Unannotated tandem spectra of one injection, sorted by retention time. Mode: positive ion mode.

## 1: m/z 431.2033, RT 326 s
[97.1038, 12%]
[114.0895, 19%]
[118.0814, 17%]
[119.0970, 9%]
[130.0440, 12%]
[145.0422, 12%]
[149.0613, 48%]
[163.0739, 100%]
[210.1975, 10%]
[221.1185, 11%]
[233.0762, 11%]
[254.2262, 10%]
[355.1429, 27%]
[429.1732, 11%]

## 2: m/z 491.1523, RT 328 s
[105.0339, 32%]
[149.0575, 28%]
[160.9888, 18%]
[197.0078, 9%]
[215.0262, 10%]
[267.0540, 11%]
[334.0937, 100%]
[335.1007, 8%]
[335.1551, 10%]
[371.0823, 30%]
[389.0826, 15%]
[475.1029, 42%]
[476.1058, 10%]
[489.2838, 8%]

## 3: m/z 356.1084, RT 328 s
[104.9903, 7%]
[105.0349, 43%]
[105.0734, 12%]
[149.0585, 100%]
[158.1033, 6%]
[160.9971, 8%]
[163.0248, 8%]
[178.0917, 7%]
[208.0540, 7%]
[215.0298, 9%]
[231.1582, 6%]
[267.0520, 15%]
[293.0458, 6%]
[311.0817, 17%]

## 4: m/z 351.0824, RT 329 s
[105.0354, 11%]
[149.0236, 9%]
[149.0587, 35%]
[150.0219, 10%]
[150.0769, 7%]
[152.1158, 7%]
[245.0097, 7%]
[272.1135, 8%]
[303.2100, 7%]
[333.2021, 12%]
[335.2537, 7%]
[349.1972, 10%]
[349.2398, 10%]
[351.0813, 100%]

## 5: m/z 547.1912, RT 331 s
[233.0785, 15%]
[337.1013, 100%]
[338.1049, 15%]

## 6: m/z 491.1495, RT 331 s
[105.0346, 100%]
[123.0523, 23%]
[149.0571, 75%]
[197.0098, 32%]
[215.0210, 24%]
[245.0668, 44%]
[267.0498, 22%]
[285.0603, 36%]
[291.0786, 22%]
[309.1694, 23%]
[334.0732, 24%]
[389.0916, 30%]
[475.1056, 72%]
[489.2834, 37%]

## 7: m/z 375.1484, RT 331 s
[149.0601, 100%]
[150.0421, 20%]
[235.1712, 10%]
[249.1353, 11%]
[263.0690, 11%]
[268.0562, 11%]
[277.0849, 11%]
[278.1471, 10%]
[285.0941, 13%]
[302.9588, 10%]
[317.2479, 13%]
[333.0714, 14%]
[359.1773, 12%]
[373.1884, 10%]

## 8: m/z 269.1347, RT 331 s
[127.1003, 10%]
[139.1165, 15%]
[149.0132, 9%]
[163.0747, 9%]
[187.1026, 9%]
[191.1535, 11%]
[192.0605, 13%]
[217.1818, 11%]
[228.0357, 12%]
[247.0281, 9%]
[253.1818, 10%]
[267.1204, 11%]
[267.1472, 27%]
[269.1379, 100%]

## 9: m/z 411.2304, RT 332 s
[137.1287, 7%]
[145.0674, 8%]
[171.0780, 13%]
[183.1368, 8%]
[190.0783, 8%]
[229.0098, 7%]
[293.0696, 8%]
[357.2375, 7%]
[374.2387, 7%]
[375.2670, 7%]
[393.3347, 9%]
[394.2735, 10%]
[409.2157, 7%]
[411.2303, 100%]

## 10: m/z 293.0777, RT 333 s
[137.0970, 2%]
[149.0637, 9%]
[150.0617, 2%]
[217.1809, 2%]
[223.1644, 2%]
[233.1408, 2%]
[233.1851, 2%]
[259.1804, 2%]
[273.1227, 2%]
[277.1571, 2%]
[277.2080, 4%]
[291.1233, 2%]
[291.1896, 3%]
[293.0770, 100%]

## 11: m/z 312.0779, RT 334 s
[105.0378, 25%]
[114.0940, 17%]
[149.0132, 16%]
[149.0626, 100%]
[181.1258, 20%]
[203.1389, 16%]
[207.0549, 13%]
[219.0422, 17%]
[235.1665, 19%]
[292.1972, 12%]
[293.1703, 23%]
[293.1987, 55%]
[294.2093, 17%]
[310.1059, 13%]

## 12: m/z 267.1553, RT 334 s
[107.0800, 7%]
[109.1013, 15%]
[163.0765, 13%]
[165.1200, 5%]
[178.9833, 6%]
[209.0944, 6%]
[215.0291, 13%]
[249.1114, 13%]
[249.1372, 4%]
[249.2553, 6%]
[251.1373, 7%]
[265.1647, 5%]
[267.1542, 100%]

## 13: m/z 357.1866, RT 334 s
[95.0893, 28%]
[109.0931, 21%]
[133.1025, 18%]
[150.0676, 27%]
[167.0405, 25%]
[182.0446, 17%]
[183.0328, 16%]
[195.1061, 23%]
[228.0559, 16%]
[324.6577, 32%]
[328.6939, 18%]
[332.1910, 17%]
[355.2806, 100%]
[357.1852, 49%]

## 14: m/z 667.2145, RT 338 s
[91.0564, 6%]
[247.1053, 6%]
[337.1063, 100%]
[338.0970, 15%]
[339.1142, 6%]
[353.0949, 8%]
[353.1582, 12%]
[355.1895, 6%]
[355.2786, 7%]
[369.1852, 7%]
[665.2294, 7%]
[665.3315, 9%]
[665.4034, 12%]
[665.4389, 10%]

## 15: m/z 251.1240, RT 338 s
[163.1140, 5%]
[168.9149, 4%]
[181.0713, 6%]
[195.0667, 4%]
[209.0672, 6%]
[215.0207, 4%]
[251.1245, 100%]

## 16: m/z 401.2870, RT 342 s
[103.0506, 2%]
[105.0317, 2%]
[109.1004, 2%]
[119.1001, 2%]
[163.0719, 3%]
[171.0924, 2%]
[199.1481, 2%]
[246.0801, 2%]
[271.0730, 2%]
[324.2845, 2%]
[372.1831, 2%]
[399.1350, 3%]
[399.3209, 3%]
[401.2885, 100%]

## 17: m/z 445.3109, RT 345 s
[85.0694, 5%]
[105.0336, 9%]
[173.0598, 5%]
[177.0572, 5%]
[179.1444, 5%]
[223.1402, 5%]
[233.0844, 16%]
[233.1192, 5%]
[234.0804, 7%]
[251.1151, 4%]
[277.1373, 6%]
[291.1483, 6%]
[411.2888, 5%]
[445.3132, 100%]

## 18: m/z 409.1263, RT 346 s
[140.0704, 12%]
[185.1125, 11%]
[191.0886, 10%]
[193.1224, 13%]
[204.0381, 10%]
[252.1592, 9%]
[267.0591, 10%]
[267.1558, 10%]
[346.1808, 9%]
[407.0160, 9%]
[407.1269, 11%]
[407.1602, 12%]
[407.2772, 13%]
[409.1270, 100%]

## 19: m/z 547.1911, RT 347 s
[233.0752, 15%]
[337.1045, 100%]
[338.1082, 20%]
[545.3554, 7%]

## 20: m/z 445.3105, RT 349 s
[105.0242, 7%]
[147.1013, 9%]
[173.1337, 9%]
[196.0910, 11%]
[217.1958, 8%]
[227.1255, 7%]
[241.1353, 7%]
[261.1078, 9%]
[316.1102, 9%]
[419.1808, 11%]
[425.2958, 7%]
[437.1906, 9%]
[443.1415, 12%]
[445.3106, 100%]

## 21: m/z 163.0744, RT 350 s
[104.9888, 2%]
[105.0328, 40%]
[106.0374, 2%]
[163.0733, 100%]

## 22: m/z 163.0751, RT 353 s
[93.0641, 15%]
[105.0337, 83%]
[106.0347, 10%]
[106.9603, 6%]
[163.0723, 100%]

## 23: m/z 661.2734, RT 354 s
[235.0263, 9%]
[291.0870, 6%]
[337.0508, 6%]
[337.1062, 33%]
[338.1088, 5%]
[345.1857, 8%]
[347.0914, 6%]
[347.1551, 100%]
[348.1570, 17%]
[349.1661, 5%]
[351.2448, 5%]
[365.1052, 7%]
[365.1382, 5%]
[659.4203, 7%]

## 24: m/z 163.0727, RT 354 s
[91.0497, 8%]
[105.0005, 9%]
[105.0117, 11%]
[105.0368, 26%]
[106.0369, 12%]
[153.0490, 11%]
[163.0742, 100%]

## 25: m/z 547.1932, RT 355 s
[209.1194, 4%]
[233.0488, 4%]
[233.0773, 14%]
[234.0785, 4%]
[283.1638, 3%]
[337.1003, 100%]
[337.1972, 6%]
[338.1089, 22%]
[338.1975, 3%]
[339.1097, 6%]
[545.3410, 11%]
[545.3839, 3%]

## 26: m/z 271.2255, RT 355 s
[95.0867, 9%]
[107.0931, 9%]
[111.0992, 8%]
[111.1167, 9%]
[127.0665, 10%]
[139.1512, 12%]
[165.1239, 9%]
[165.1658, 10%]
[211.2071, 8%]
[217.1974, 13%]
[231.0866, 8%]
[235.2030, 8%]
[253.2122, 9%]
[271.2228, 100%]

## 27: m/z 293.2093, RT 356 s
[83.0898, 25%]
[135.0441, 21%]
[141.1193, 37%]
[193.1488, 6%]
[211.1406, 21%]
[215.0213, 16%]
[241.1911, 18%]
[247.1769, 19%]
[247.2096, 20%]
[253.0096, 36%]
[254.0898, 19%]
[277.2104, 46%]
[291.2435, 13%]
[293.2074, 100%]

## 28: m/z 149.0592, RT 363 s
[105.0333, 20%]
[149.0586, 100%]

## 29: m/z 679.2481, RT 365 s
[337.1031, 48%]
[337.2063, 4%]
[338.1037, 11%]
[365.1341, 100%]
[366.1395, 20%]
[367.1414, 3%]

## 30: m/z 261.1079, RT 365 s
[95.0783, 6%]
[121.1009, 6%]
[123.0453, 5%]
[181.0250, 4%]
[194.9709, 1%]
[245.2336, 5%]
[261.1053, 100%]

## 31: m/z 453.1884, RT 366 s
[105.0362, 7%]
[105.0683, 8%]
[149.0602, 7%]
[164.0767, 7%]
[180.9930, 10%]
[191.1807, 7%]
[249.0428, 6%]
[273.1043, 13%]
[321.2355, 6%]
[331.1090, 10%]
[331.1490, 18%]
[332.1240, 7%]
[379.2965, 7%]
[453.1855, 100%]

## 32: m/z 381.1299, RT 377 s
[105.0764, 11%]
[123.1197, 6%]
[143.0098, 9%]
[167.1149, 9%]
[214.9978, 9%]
[261.1123, 45%]
[262.1111, 16%]
[337.1578, 11%]
[341.2066, 6%]
[341.2201, 7%]
[359.2236, 14%]
[363.3080, 10%]
[379.1498, 17%]
[381.1247, 100%]

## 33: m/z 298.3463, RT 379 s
[95.0854, 6%]
[109.0988, 3%]
[127.1156, 3%]
[141.0189, 2%]
[165.1226, 2%]
[183.1377, 3%]
[186.2221, 4%]
[207.1076, 3%]
[209.1554, 3%]
[262.2257, 3%]
[279.2308, 21%]
[280.2025, 3%]
[280.2313, 5%]
[298.3463, 100%]

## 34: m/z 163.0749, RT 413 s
[105.0330, 23%]
[163.0727, 100%]

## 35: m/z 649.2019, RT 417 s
[209.1125, 4%]
[264.1622, 4%]
[337.0345, 8%]
[337.1029, 100%]
[338.0176, 3%]
[338.1047, 13%]
[365.1315, 16%]
[397.2207, 3%]
[647.3863, 6%]
[647.4641, 4%]

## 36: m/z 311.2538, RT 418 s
[143.0923, 5%]
[159.1171, 6%]
[163.1366, 5%]
[186.1529, 7%]
[206.2091, 6%]
[211.1351, 6%]
[221.1220, 5%]
[225.1571, 5%]
[236.2117, 5%]
[286.1895, 5%]
[293.1739, 5%]
[303.1735, 11%]
[304.1899, 6%]
[311.2525, 100%]

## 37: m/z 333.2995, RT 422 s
[89.0561, 25%]
[91.0451, 14%]
[133.0837, 15%]
[149.0606, 33%]
[151.0960, 100%]
[173.1230, 7%]
[187.0652, 11%]
[205.1693, 8%]
[240.2126, 8%]
[240.2948, 16%]
[277.2106, 7%]
[313.1978, 11%]
[331.2098, 8%]
[333.2957, 52%]

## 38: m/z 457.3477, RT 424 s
[189.0872, 3%]
[191.1028, 3%]
[245.2212, 7%]
[271.0882, 4%]
[271.1559, 3%]
[315.2021, 3%]
[325.2780, 7%]
[326.2848, 4%]
[415.3236, 4%]
[437.3483, 7%]
[439.3231, 5%]
[455.3134, 6%]
[455.3617, 6%]
[457.3470, 100%]

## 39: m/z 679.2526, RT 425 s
[337.1024, 45%]
[338.1035, 11%]
[365.1363, 100%]
[366.1355, 18%]
[677.4050, 3%]
[677.4861, 10%]

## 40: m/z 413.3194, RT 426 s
[125.1336, 9%]
[166.1571, 4%]
[173.0752, 5%]
[175.1474, 6%]
[177.0988, 6%]
[187.1394, 5%]
[198.1397, 4%]
[205.1918, 5%]
[244.1575, 5%]
[271.0548, 4%]
[275.2555, 5%]
[369.3166, 4%]
[411.3602, 47%]
[413.3197, 100%]

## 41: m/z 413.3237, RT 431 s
[101.0532, 2%]
[146.0744, 2%]
[185.1169, 2%]
[191.1250, 2%]
[205.1978, 2%]
[211.1536, 2%]
[215.0815, 2%]
[298.1834, 2%]
[367.1317, 3%]
[397.1895, 2%]
[411.2676, 2%]
[411.3648, 7%]
[411.4897, 2%]
[413.3202, 100%]

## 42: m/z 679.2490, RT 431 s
[337.1038, 51%]
[338.1084, 7%]
[365.0246, 4%]
[365.1356, 100%]
[366.1426, 19%]
[367.1404, 3%]
[677.3567, 3%]
[677.4808, 10%]

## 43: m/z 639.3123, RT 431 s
[184.0755, 5%]
[189.1129, 6%]
[193.1086, 5%]
[325.1978, 89%]
[326.1994, 23%]
[327.2079, 6%]
[337.1019, 100%]
[338.1046, 27%]
[339.1182, 4%]
[353.1921, 4%]
[355.1626, 5%]
[619.4172, 5%]
[636.4104, 4%]
[637.4266, 39%]

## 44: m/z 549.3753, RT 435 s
[207.0723, 7%]
[233.0737, 6%]
[234.0682, 6%]
[261.1075, 6%]
[337.1022, 53%]
[338.0804, 11%]
[338.1060, 11%]
[546.3341, 7%]
[546.3658, 8%]
[546.4010, 9%]
[547.3284, 11%]
[547.3676, 9%]
[547.4044, 11%]
[549.3732, 100%]

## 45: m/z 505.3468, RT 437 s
[101.0609, 14%]
[111.1216, 5%]
[149.1359, 6%]
[175.1211, 9%]
[179.1040, 6%]
[183.1523, 9%]
[209.1163, 9%]
[236.1407, 6%]
[413.2427, 7%]
[502.3712, 8%]
[503.2823, 8%]
[503.3252, 6%]
[503.3681, 13%]
[505.3476, 100%]

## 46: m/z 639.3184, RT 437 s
[101.0683, 6%]
[155.1085, 8%]
[169.0162, 8%]
[197.1251, 7%]
[248.1038, 7%]
[325.1473, 11%]
[325.1962, 100%]
[326.1822, 11%]
[337.1035, 90%]
[338.1070, 25%]
[380.3331, 6%]
[421.3063, 9%]
[502.2923, 7%]
[637.4200, 26%]

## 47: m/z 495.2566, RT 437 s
[101.0586, 3%]
[117.0904, 3%]
[147.0624, 2%]
[202.1667, 2%]
[283.1954, 2%]
[307.0873, 2%]
[383.0874, 2%]
[383.1252, 3%]
[438.7528, 2%]
[439.1898, 12%]
[440.2056, 2%]
[450.3180, 2%]
[493.3246, 3%]
[495.2534, 100%]

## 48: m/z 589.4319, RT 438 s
[101.0704, 6%]
[137.0904, 6%]
[145.0807, 7%]
[194.1281, 5%]
[293.1377, 6%]
[339.2541, 6%]
[365.1492, 6%]
[395.1916, 9%]
[411.2950, 6%]
[411.3568, 35%]
[534.2622, 5%]
[587.2885, 25%]
[587.3685, 9%]
[589.4299, 100%]

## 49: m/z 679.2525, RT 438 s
[337.0172, 4%]
[337.1042, 84%]
[338.1056, 15%]
[365.1349, 100%]
[366.1416, 23%]
[367.1406, 3%]
[514.4035, 5%]
[515.4235, 5%]
[677.2343, 8%]
[677.4513, 5%]

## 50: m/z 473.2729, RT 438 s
[203.0217, 13%]
[213.0088, 17%]
[231.0175, 21%]
[233.0597, 9%]
[257.2203, 9%]
[259.0772, 16%]
[261.1055, 15%]
[299.2675, 11%]
[315.1467, 25%]
[343.1481, 17%]
[371.2061, 10%]
[453.3493, 9%]
[471.3269, 100%]
[473.2685, 9%]

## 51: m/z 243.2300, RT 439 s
[243.0797, 6%]
[243.1194, 33%]
[243.2306, 100%]

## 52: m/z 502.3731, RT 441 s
[135.0453, 25%]
[177.1093, 56%]
[185.0841, 32%]
[189.1086, 28%]
[227.1188, 27%]
[251.1579, 24%]
[261.1118, 100%]
[288.1851, 25%]
[307.2486, 23%]
[311.2373, 27%]
[398.2508, 22%]
[499.3149, 40%]
[499.3846, 51%]
[500.3472, 42%]

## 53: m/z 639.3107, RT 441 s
[175.1012, 7%]
[261.2110, 7%]
[269.1307, 6%]
[325.1977, 100%]
[326.1952, 27%]
[331.2032, 7%]
[336.9691, 19%]
[337.0985, 79%]
[338.0668, 11%]
[338.1054, 30%]
[340.2147, 6%]
[570.3098, 6%]
[603.4058, 11%]
[637.4238, 14%]

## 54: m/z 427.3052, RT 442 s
[97.0591, 70%]
[99.0882, 79%]
[189.0157, 73%]
[195.0612, 69%]
[219.1940, 71%]
[281.2539, 59%]
[295.2476, 89%]
[367.2961, 70%]
[381.3612, 59%]
[408.3628, 72%]
[409.2856, 100%]
[411.3613, 91%]
[425.2703, 60%]
[425.3236, 59%]

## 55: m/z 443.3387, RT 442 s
[109.0860, 8%]
[137.1331, 16%]
[191.0973, 9%]
[233.0247, 8%]
[233.0754, 17%]
[243.1290, 9%]
[243.1744, 14%]
[249.2520, 8%]
[325.2040, 8%]
[389.1696, 18%]
[427.3542, 16%]
[441.2683, 10%]
[441.3402, 11%]
[443.3336, 100%]

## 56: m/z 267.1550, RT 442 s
[123.1229, 6%]
[141.0901, 6%]
[215.1765, 15%]
[267.1536, 100%]

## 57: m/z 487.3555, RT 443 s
[129.0501, 7%]
[140.0669, 6%]
[163.0684, 8%]
[169.1584, 7%]
[212.1253, 7%]
[233.0715, 11%]
[283.1592, 7%]
[339.2689, 7%]
[417.2010, 9%]
[451.3317, 11%]
[467.3552, 9%]
[471.3212, 10%]
[485.3406, 30%]
[487.3611, 100%]

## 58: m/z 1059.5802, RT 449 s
[185.0861, 3%]
[259.0305, 6%]
[315.0950, 16%]
[316.0956, 3%]
[471.1691, 5%]
[499.2323, 5%]
[500.2466, 4%]
[527.2391, 7%]
[601.3078, 100%]
[602.2452, 7%]
[602.3138, 27%]
[603.3126, 8%]

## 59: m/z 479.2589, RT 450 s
[109.0916, 4%]
[115.0743, 4%]
[157.1256, 4%]
[167.1407, 4%]
[196.1440, 4%]
[271.2460, 4%]
[291.2662, 5%]
[337.0943, 5%]
[423.1979, 16%]
[424.1963, 10%]
[432.3483, 4%]
[445.3349, 4%]
[459.3483, 4%]
[479.2581, 100%]

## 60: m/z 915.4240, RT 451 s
[179.0723, 9%]
[259.0180, 9%]
[315.0980, 18%]
[316.0912, 8%]
[367.3182, 7%]
[445.2238, 10%]
[499.2108, 8%]
[499.2488, 10%]
[527.2459, 8%]
[575.2903, 8%]
[576.2626, 6%]
[601.3091, 100%]
[602.3063, 40%]
[603.3150, 13%]

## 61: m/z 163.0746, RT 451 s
[105.0314, 95%]
[163.0723, 100%]

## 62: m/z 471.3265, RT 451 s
[95.0559, 11%]
[149.0565, 11%]
[191.1830, 16%]
[195.0833, 12%]
[204.1943, 13%]
[235.1155, 11%]
[237.2240, 11%]
[261.1136, 17%]
[383.2146, 18%]
[455.3802, 12%]
[468.3483, 12%]
[469.3286, 18%]
[469.3640, 13%]
[471.3297, 100%]

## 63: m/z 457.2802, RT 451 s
[135.0851, 23%]
[157.0902, 26%]
[179.0009, 27%]
[180.0883, 21%]
[183.1162, 26%]
[197.0068, 34%]
[205.1914, 22%]
[253.0806, 47%]
[265.1693, 22%]
[282.2750, 25%]
[327.1414, 60%]
[439.3280, 23%]
[455.2761, 23%]
[455.3424, 100%]

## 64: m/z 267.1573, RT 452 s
[231.0993, 6%]
[267.1563, 100%]

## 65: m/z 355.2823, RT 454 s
[81.0703, 77%]
[118.0732, 85%]
[127.1469, 79%]
[162.1366, 77%]
[163.1433, 100%]
[195.0598, 74%]
[195.1490, 77%]
[249.1589, 82%]
[281.1252, 72%]
[331.3011, 72%]
[337.3148, 64%]
[347.7095, 83%]
[350.3232, 70%]
[353.2693, 91%]

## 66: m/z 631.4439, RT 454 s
[133.0883, 13%]
[193.1178, 14%]
[221.1105, 11%]
[323.1113, 10%]
[326.1331, 11%]
[331.0703, 10%]
[335.2206, 12%]
[337.1005, 15%]
[375.2032, 13%]
[405.1420, 12%]
[427.1754, 15%]
[443.3530, 10%]
[629.3998, 19%]
[631.4395, 100%]

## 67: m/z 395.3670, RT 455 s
[80.0553, 32%]
[81.0491, 28%]
[95.0906, 29%]
[135.0900, 29%]
[149.0823, 30%]
[173.1348, 37%]
[187.1429, 33%]
[199.1365, 29%]
[229.1772, 32%]
[243.2159, 42%]
[265.2550, 33%]
[289.2984, 30%]
[380.3210, 88%]
[395.3713, 100%]

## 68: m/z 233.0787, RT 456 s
[233.0279, 11%]
[233.0769, 100%]
[233.1632, 6%]
[233.2719, 1%]

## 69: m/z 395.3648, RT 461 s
[93.0742, 8%]
[105.0562, 9%]
[105.0721, 16%]
[111.0962, 8%]
[133.1007, 11%]
[145.1034, 10%]
[157.1031, 9%]
[159.1041, 18%]
[187.1466, 10%]
[244.1700, 9%]
[301.3021, 8%]
[393.3005, 12%]
[393.3500, 14%]
[395.3659, 100%]

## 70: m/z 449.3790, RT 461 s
[91.0539, 27%]
[95.0844, 35%]
[138.0570, 39%]
[153.0907, 24%]
[156.1146, 27%]
[173.1030, 23%]
[177.1142, 65%]
[195.1299, 40%]
[239.1473, 87%]
[240.1566, 23%]
[261.1989, 25%]
[405.3465, 35%]
[447.2814, 43%]
[449.3814, 100%]

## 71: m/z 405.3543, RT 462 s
[89.0568, 16%]
[97.0988, 28%]
[101.0602, 13%]
[133.0850, 27%]
[149.1279, 16%]
[152.0889, 14%]
[177.1051, 42%]
[178.1222, 24%]
[195.1264, 68%]
[211.2198, 13%]
[243.2003, 14%]
[247.2432, 15%]
[250.1660, 17%]
[405.3547, 100%]

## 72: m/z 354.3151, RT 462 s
[89.0531, 52%]
[97.1011, 72%]
[98.1062, 61%]
[139.1441, 64%]
[163.1452, 53%]
[185.1572, 40%]
[249.2192, 38%]
[309.3168, 57%]
[313.2780, 36%]
[319.2868, 66%]
[331.2860, 100%]
[333.2885, 46%]
[352.7581, 47%]
[354.3188, 84%]

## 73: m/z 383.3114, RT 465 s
[97.0347, 5%]
[97.0640, 13%]
[109.0642, 12%]
[125.0722, 4%]
[127.0751, 8%]
[191.1872, 4%]
[239.2462, 4%]
[267.1588, 6%]
[267.2638, 5%]
[338.2422, 5%]
[338.3267, 7%]
[381.1241, 5%]
[381.2825, 10%]
[383.3102, 100%]

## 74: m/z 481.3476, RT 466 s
[161.1317, 3%]
[172.1031, 2%]
[173.0960, 3%]
[221.2224, 3%]
[269.2411, 3%]
[283.1827, 2%]
[359.2604, 3%]
[367.1864, 2%]
[379.2216, 2%]
[449.2846, 3%]
[464.3520, 2%]
[465.3648, 2%]
[478.3184, 2%]
[481.3450, 100%]

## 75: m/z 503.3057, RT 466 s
[171.1010, 14%]
[190.0918, 12%]
[227.1273, 46%]
[228.1248, 15%]
[243.0335, 14%]
[245.1384, 53%]
[246.1425, 27%]
[271.1021, 16%]
[313.2726, 68%]
[314.2797, 15%]
[373.1693, 19%]
[429.2390, 18%]
[501.3087, 13%]
[503.3013, 100%]

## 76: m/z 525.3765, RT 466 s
[123.1151, 15%]
[133.0843, 19%]
[135.0759, 15%]
[163.0734, 19%]
[184.0521, 16%]
[209.1888, 15%]
[243.1266, 22%]
[267.0252, 19%]
[267.0822, 17%]
[283.2577, 14%]
[347.2328, 17%]
[479.3837, 21%]
[523.3110, 38%]
[523.3636, 100%]

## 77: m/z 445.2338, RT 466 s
[159.0714, 19%]
[160.1222, 19%]
[175.1376, 20%]
[191.1797, 24%]
[233.0744, 36%]
[240.1509, 21%]
[269.1792, 26%]
[286.2250, 24%]
[313.2680, 23%]
[315.1005, 19%]
[405.2459, 39%]
[427.3576, 26%]
[443.3342, 100%]
[443.3933, 27%]

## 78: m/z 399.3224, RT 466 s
[98.0743, 66%]
[107.0821, 60%]
[227.1278, 43%]
[229.1204, 68%]
[235.1348, 72%]
[245.1678, 48%]
[261.1653, 44%]
[273.2552, 45%]
[311.2710, 52%]
[327.2731, 41%]
[337.0986, 36%]
[397.2968, 100%]
[397.3316, 85%]
[397.3772, 54%]

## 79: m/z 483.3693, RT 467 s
[95.0546, 3%]
[95.0882, 4%]
[101.0577, 3%]
[125.0893, 4%]
[135.0756, 3%]
[189.1168, 10%]
[217.1416, 7%]
[227.1235, 5%]
[241.1830, 4%]
[245.1493, 6%]
[316.2477, 3%]
[467.3511, 3%]
[481.3560, 14%]
[483.3703, 100%]

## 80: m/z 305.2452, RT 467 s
[89.0273, 86%]
[99.0731, 67%]
[145.0743, 100%]
[147.0884, 81%]
[231.1724, 91%]
[303.1190, 79%]
[303.2466, 91%]

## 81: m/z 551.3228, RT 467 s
[261.1194, 9%]
[261.2163, 9%]
[267.0256, 10%]
[279.1131, 10%]
[293.1990, 9%]
[305.1265, 8%]
[328.2256, 9%]
[391.3250, 9%]
[449.2736, 8%]
[477.2131, 12%]
[477.2425, 13%]
[535.3819, 9%]
[549.3796, 23%]
[551.3204, 100%]

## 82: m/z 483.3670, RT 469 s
[107.0757, 7%]
[121.0989, 6%]
[126.1021, 5%]
[155.1169, 6%]
[171.1086, 15%]
[187.1123, 7%]
[270.2427, 8%]
[293.8945, 6%]
[445.3623, 10%]
[467.2817, 7%]
[481.2918, 7%]
[481.3211, 9%]
[481.3697, 13%]
[483.3657, 100%]

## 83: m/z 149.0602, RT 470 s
[105.0264, 34%]
[149.0584, 100%]

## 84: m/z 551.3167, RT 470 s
[80.0230, 5%]
[145.1132, 5%]
[161.0790, 6%]
[193.1266, 4%]
[279.1593, 5%]
[393.1802, 8%]
[477.2598, 11%]
[495.2184, 7%]
[495.2663, 5%]
[549.2310, 7%]
[549.3011, 7%]
[549.3334, 13%]
[549.3736, 10%]
[551.3190, 100%]

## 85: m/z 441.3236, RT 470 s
[121.0755, 62%]
[193.1131, 51%]
[203.1467, 80%]
[203.1829, 50%]
[235.1650, 81%]
[235.1909, 52%]
[245.1154, 58%]
[253.2618, 74%]
[255.2193, 55%]
[353.2560, 57%]
[406.3532, 68%]
[421.3314, 73%]
[423.3457, 100%]
[425.3391, 74%]

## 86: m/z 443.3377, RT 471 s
[95.0483, 10%]
[95.0840, 6%]
[147.1091, 5%]
[189.1693, 5%]
[206.1991, 5%]
[215.1739, 7%]
[231.2136, 6%]
[235.1785, 5%]
[259.0273, 6%]
[285.2081, 7%]
[313.2442, 5%]
[423.3578, 10%]
[424.3323, 6%]
[441.3186, 100%]

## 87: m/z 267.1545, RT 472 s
[205.1577, 44%]
[209.0900, 40%]
[209.1302, 77%]
[217.7808, 42%]
[249.1487, 100%]
[265.1390, 24%]

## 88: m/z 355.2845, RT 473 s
[125.1288, 37%]
[131.0874, 48%]
[147.0865, 31%]
[148.0835, 44%]
[222.0477, 41%]
[223.1838, 68%]
[236.2354, 25%]
[295.1435, 45%]
[295.2718, 47%]
[331.2893, 100%]
[332.3085, 45%]
[333.2970, 41%]
[336.3281, 68%]
[349.3027, 36%]

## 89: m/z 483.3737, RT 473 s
[167.1101, 45%]
[168.1261, 46%]
[189.1167, 43%]
[209.1205, 29%]
[209.1611, 35%]
[225.1170, 31%]
[229.1487, 30%]
[327.1712, 29%]
[395.2915, 37%]
[402.3344, 36%]
[423.2853, 43%]
[449.3495, 30%]
[481.3637, 100%]
[481.4413, 32%]

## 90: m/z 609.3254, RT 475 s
[87.0434, 23%]
[95.0458, 31%]
[127.1564, 19%]
[159.1204, 25%]
[161.1308, 21%]
[191.1291, 23%]
[233.2388, 28%]
[292.2339, 22%]
[293.2123, 19%]
[308.0995, 22%]
[423.3146, 19%]
[423.3777, 31%]
[479.2700, 38%]
[609.3193, 100%]

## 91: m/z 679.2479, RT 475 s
[87.0475, 32%]
[99.0472, 24%]
[117.0886, 21%]
[181.1198, 21%]
[271.1459, 19%]
[307.1209, 22%]
[337.0984, 80%]
[339.2010, 19%]
[365.1353, 100%]
[366.1425, 62%]
[662.4459, 21%]
[675.4478, 31%]
[676.4509, 33%]
[677.3950, 23%]

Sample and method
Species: Homo sapiens
Acquired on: maXis
This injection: treatment: decomposition of donor body outdoors; method: reverse phase C18, positive ESI, maXis II; material: skin swab; clinical group: deceased; extract: 80% methanol
Dataset: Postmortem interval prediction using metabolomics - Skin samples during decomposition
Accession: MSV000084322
